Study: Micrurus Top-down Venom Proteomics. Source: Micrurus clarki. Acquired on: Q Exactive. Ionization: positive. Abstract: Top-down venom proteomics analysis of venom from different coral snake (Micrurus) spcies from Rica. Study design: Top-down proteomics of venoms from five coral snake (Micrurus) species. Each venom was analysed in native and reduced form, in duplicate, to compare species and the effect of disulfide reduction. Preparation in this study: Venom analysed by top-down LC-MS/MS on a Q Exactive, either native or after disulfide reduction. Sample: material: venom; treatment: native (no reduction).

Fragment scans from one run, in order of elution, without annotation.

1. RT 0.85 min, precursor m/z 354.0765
strong (>30%): 132.9873 244.0792 354.0776
medium (5-30%): 62.9822 104.0083 104.9924 146.0189 172.0346 216.0247 226.0689 336.0666

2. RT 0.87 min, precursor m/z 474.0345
strong (>30%): 132.9874 244.0794 354.0778
medium (5-30%): 104.9924 146.0190 164.9208 164.9303 216.0248 226.0690 252.0651 270.0756 336.0667 355.0811 455.1450 474.0365

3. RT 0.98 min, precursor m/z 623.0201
strong (>30%): 274.9881 292.9985 412.9841 430.9946
medium (5-30%): 136.9930 186.9916 205.0023 230.9815 230.9986 248.9919 249.0090 256.9777 273.9918 292.0021 319.0636 429.9981 431.9979 449.0051 454.0106
weak (<5%): 118.9824 212.9709 298.0038

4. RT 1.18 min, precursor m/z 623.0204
strong (>30%): 274.9882 292.9986 430.9947
medium (5-30%): 136.9930 186.9916 205.0023 230.9815 230.9986 248.9919 249.0091 256.9777 273.9918 412.9840 429.9982 431.9978 449.0052 454.0106
weak (<5%): 292.0022 411.9877

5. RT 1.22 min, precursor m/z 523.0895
strong (>30%): 349.0747 523.0913
medium (5-30%): 215.0165 259.0789 331.0637 433.0959
weak (<5%): 143.0017 157.0474 161.0124 175.0579 199.0580 205.0023 223.0129 241.0687 248.9919 267.0023 269.0632 287.0735 289.0529 313.0526 343.1007 350.0782 373.0747 461.0907 463.0699 477.0857 505.0804

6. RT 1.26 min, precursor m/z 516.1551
strong (>30%): 132.9874 167.0293 269.0135 341.0461 492.4054
medium (5-30%): 103.0131 104.9924 133.9907 147.0030 154.9820 156.9875 158.9668 166.9821 184.9926 187.0160 190.9928 195.0134 203.0031 215.0553 218.9880 243.0344 251.0032 254.9980 261.0605 270.0134 270.0170 271.0104 281.0242 297.0083 340.9989 342.0029 342.0493 342.9960 383.0569 493.4087 516.1562

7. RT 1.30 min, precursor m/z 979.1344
strong (>30%): 179.0229 291.0385 335.0286 353.0396 509.0455
medium (5-30%): 98.9755 116.9860 134.9965 161.0123 173.0123 177.0072 185.0123 191.0228 197.0334 203.0229 219.0543 221.0336 247.0490 273.0282 317.0179 377.0396 447.0452 491.0351 510.0489
weak (<5%): 239.0440 265.0594 309.0489 359.0290 955.3863

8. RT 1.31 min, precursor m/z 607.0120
strong (>30%): 179.0229 197.0335 335.0287 509.0456
medium (5-30%): 98.9755 116.9860 134.9966 161.0124 203.0229 219.0544 221.0336 247.0490 273.0281 291.0385 353.0397
weak (<5%): 149.0123 173.0124 185.0124 191.0229 249.0283 263.0438 317.0182 377.0397
